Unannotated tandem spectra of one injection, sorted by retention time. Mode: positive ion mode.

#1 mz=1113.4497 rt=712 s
95.0859(42) 133.0843(91) 177.1108(66) 195.1213(51) 239.1484(50) 245.2245(81) 263.2348(200) 281.2431(44) 307.2631(1000) 308.2678(164)
309.2773(79) 1113.4496(391)

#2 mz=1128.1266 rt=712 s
133.0872(90) 177.1091(53) 195.1235(54) 245.2277(53) 263.2351(155) 307.2629(1000) 308.2648(259) 309.2758(63) 1128.1196(409)

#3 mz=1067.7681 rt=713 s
109.1000(41) 133.0873(68) 177.1109(55) 195.1234(42) 245.2258(92) 263.2374(159) 307.2639(1000) 308.2664(183) 309.2755(73) 635.4491(53)
963.6200(49) 1064.0647(62) 1064.4001(116) 1064.7208(72) 1065.0695(72) 1066.0864(44)

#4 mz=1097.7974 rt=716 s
109.1032(44) 133.0853(82) 195.1196(40) 239.1489(60) 245.2263(175) 246.2323(45) 263.2355(172) 283.1727(42) 307.2632(1000) 308.2665(200)
309.2765(49) 1007.6509(59) 1008.6583(44) 1094.0828(47) 1097.8071(453)

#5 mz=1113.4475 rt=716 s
89.0601(58) 133.0835(59) 177.1109(45) 195.1229(50) 245.2285(95) 263.2357(186) 281.2444(54) 307.2627(1000) 308.2656(233) 309.2777(45)
585.3892(41) 1051.6758(58) 1113.4485(297)

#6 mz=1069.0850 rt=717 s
133.0860(89) 177.1116(46) 195.1231(71) 239.1490(58) 245.2279(71) 263.2364(192) 307.2634(1000) 308.2676(208) 309.2789(79) 585.3948(45)
963.6205(90) 1007.6429(45) 1069.0872(264)

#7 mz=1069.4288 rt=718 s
133.0857(53) 149.1295(46) 175.1512(41) 195.1251(44) 239.1453(48) 245.2275(98) 263.2373(192) 264.2413(48) 307.2632(1000) 308.2660(197)
309.2733(62) 963.6268(54) 964.6252(40) 1067.7485(68) 1069.4222(362)

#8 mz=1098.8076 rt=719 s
89.0584(59) 133.0845(83) 151.0971(48) 195.1193(52) 239.1477(79) 245.2248(118) 263.2368(229) 264.2416(52) 283.1766(62) 307.2633(1000)
308.2663(216) 309.2773(63) 1007.6484(45) 1008.6608(45) 1097.0988(44) 1097.3054(44) 1098.8022(594)

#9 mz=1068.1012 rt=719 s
133.0855(56) 239.1463(72) 245.2296(67) 263.2370(187) 307.2630(1000) 308.2661(174) 309.2756(53) 963.6177(81) 964.6323(57) 1064.0670(50)
1064.3934(99) 1064.7349(77) 1065.0728(51) 1065.4047(46)

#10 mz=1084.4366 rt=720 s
89.0590(81) 95.0862(50) 109.1025(80) 133.0853(121) 151.1013(60) 177.1119(90) 239.1495(65) 245.2272(105) 263.2345(193) 283.1718(64)
289.2496(60) 307.2630(1000) 308.2650(167) 351.2911(53) 1035.7063(53) 1082.4182(57) 1082.7466(139) 1084.4290(603)

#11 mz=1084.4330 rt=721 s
133.0854(166) 177.1093(53) 195.1197(58) 239.1491(80) 245.2257(138) 263.2376(167) 264.2413(57) 283.1728(60) 307.2637(1000) 308.2651(300)
309.2746(93) 865.6307(74) 1022.6431(58) 1023.1528(60) 1081.7478(59) 1082.4202(68) 1082.7430(73) 1084.4285(537)

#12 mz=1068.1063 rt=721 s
133.0875(109) 149.1280(40) 177.1116(50) 195.1224(80) 245.2279(124) 263.2356(212) 281.2476(45) 283.1741(48) 307.2627(1000) 308.2661(174)
424.3241(47) 673.4600(41) 963.6200(87) 964.6422(40) 1064.3839(84) 1064.7291(99) 1065.0624(61) 1065.4126(45)

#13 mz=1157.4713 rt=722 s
133.0858(139) 195.1217(58) 239.1478(81) 245.2254(73) 263.2373(165) 264.2408(43) 307.2623(1000) 308.2673(222) 309.2747(85) 1157.4762(363)

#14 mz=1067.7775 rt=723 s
89.0593(48) 133.0844(77) 163.1466(43) 177.1109(47) 195.1245(80) 239.1499(62) 245.2256(90) 263.2367(173) 307.2631(1000) 308.2670(189)
309.2784(67) 351.2915(41) 963.6246(63) 1064.0674(75) 1064.4009(106) 1064.7407(126) 1065.0729(75) 1065.4041(51)

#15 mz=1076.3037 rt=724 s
133.0874(58) 245.2250(100) 246.2277(49) 263.2346(171) 307.2639(908) 308.2668(198) 309.2782(54) 635.9460(47) 963.6196(136) 964.6271(75)
1007.6424(54) 1073.0674(53) 1073.4125(68) 1073.7307(91) 1074.0768(107) 1074.4113(91) 1074.7410(75) 1076.2996(1000)

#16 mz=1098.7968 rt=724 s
109.1005(56) 123.1176(48) 133.0843(68) 151.0957(55) 163.1472(49) 177.1119(51) 179.1414(46) 195.1206(55) 245.2281(92) 263.2395(186)
264.2417(69) 283.1765(55) 307.2620(1000) 308.2657(209) 309.2772(50) 1007.6603(87) 1096.7437(46) 1098.8049(749)

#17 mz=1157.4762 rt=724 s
133.0853(58) 149.1331(48) 195.1235(44) 239.1487(43) 245.2280(63) 263.2364(242) 283.1754(51) 307.2635(1000) 308.2659(241) 309.2749(52)
1157.4705(369)

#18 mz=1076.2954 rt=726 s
111.1161(43) 133.0828(48) 245.2262(102) 263.2370(190) 264.2406(47) 307.2627(792) 308.2649(138) 636.4387(36) 963.6179(160) 964.6209(52)
1072.7307(36) 1073.0605(76) 1073.4131(66) 1073.7382(107) 1074.0892(105) 1074.3981(78) 1074.7502(75) 1076.2996(1000)

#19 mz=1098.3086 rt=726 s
133.0854(58) 195.1234(41) 245.2247(114) 263.2363(164) 264.2437(49) 307.2631(1000) 308.2661(242) 309.2744(62) 1007.6492(72) 1008.6516(48)
1098.3135(647)

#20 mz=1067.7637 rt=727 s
123.1148(43) 133.0857(89) 149.1338(62) 177.1117(54) 239.1511(47) 245.2252(85) 246.2313(56) 263.2368(159) 307.2633(1000) 308.2655(156)
541.3723(44) 963.6212(77) 1064.0597(109) 1064.3947(131) 1064.7341(140) 1065.0736(55) 1065.4120(41) 1065.7194(40)

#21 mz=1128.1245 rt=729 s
123.1167(40) 133.0863(107) 175.1480(45) 177.1092(53) 239.1485(60) 245.2236(80) 263.2372(105) 264.2419(56) 307.2636(1000) 308.2674(285)
309.2790(46) 1098.3196(41) 1125.7799(49) 1128.1174(404)

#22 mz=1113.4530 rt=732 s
125.1315(48) 133.0864(86) 239.1464(50) 245.2236(90) 263.2366(135) 264.2391(42) 307.2615(1000) 308.2674(290) 351.2920(50) 1076.3013(56)
1076.8060(57) 1113.4508(461)

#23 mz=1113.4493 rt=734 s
133.0870(87) 239.1522(47) 245.2247(72) 263.2354(184) 264.2402(40) 307.2617(1000) 308.2673(303) 1051.7043(44) 1075.7957(40) 1076.2914(72)
1113.4524(405)

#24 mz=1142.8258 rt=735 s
133.0869(133) 195.1262(47) 245.2243(69) 263.2388(150) 307.2630(1000) 308.2690(218) 309.2761(43) 1118.7699(40) 1142.8282(472)

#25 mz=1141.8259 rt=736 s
95.0838(40) 109.1011(41) 133.0849(81) 149.1304(44) 195.1254(48) 245.2255(125) 263.2391(141) 307.2629(1000) 308.2660(242) 309.2788(81)
1051.6747(46) 1138.1300(41) 1141.8318(368)

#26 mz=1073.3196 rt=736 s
163.1502(58) 245.2276(116) 263.2356(203) 307.2636(1000) 308.2667(261) 309.2755(88) 321.2406(55) 963.6199(182) 964.6238(90) 1007.6496(82)
1069.0845(75) 1069.4243(249) 1069.7562(576) 1070.0897(352) 1070.4233(168) 1070.7670(92) 1071.0972(65) 1071.7788(45)

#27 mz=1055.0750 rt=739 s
95.0842(52) 109.1030(49) 133.0847(111) 177.1095(61) 245.2245(69) 263.2347(160) 307.2631(1000) 308.2669(183) 309.2758(54) 311.2936(44)
541.3705(50) 821.6051(94) 822.6145(45) 865.6548(61) 1052.7273(80) 1053.0536(86) 1053.3943(71) 1055.0825(551)

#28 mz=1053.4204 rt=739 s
109.1012(52) 133.0839(78) 195.1204(50) 239.1493(66) 263.2334(122) 264.2415(49) 283.1708(52) 307.2631(1000) 308.2660(177) 309.2734(102)
311.2932(55) 821.6165(69) 865.6410(70) 866.6417(51) 1049.7260(71) 1050.0641(103) 1050.3892(61) 1050.7334(65)

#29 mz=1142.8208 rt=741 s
97.1028(44) 133.0853(78) 161.1312(55) 195.1252(52) 239.1520(55) 245.2257(113) 246.2277(50) 263.2366(163) 307.2641(1000) 308.2667(199)
309.2737(67) 1051.6731(42) 1142.8250(515)

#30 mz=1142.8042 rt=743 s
133.0833(53) 151.0962(64) 177.1098(57) 195.1285(40) 239.1494(49) 245.2244(98) 263.2347(118) 283.1748(88) 307.2637(1000) 308.2658(249)
325.2747(45) 351.2826(51) 1140.7892(42) 1142.8097(425)

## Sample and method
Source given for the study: food metagenome
Acquired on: maXis
Material: Polenta corn grits
Method: dilution 5x
Title: GFOP - subsets - Qemistree
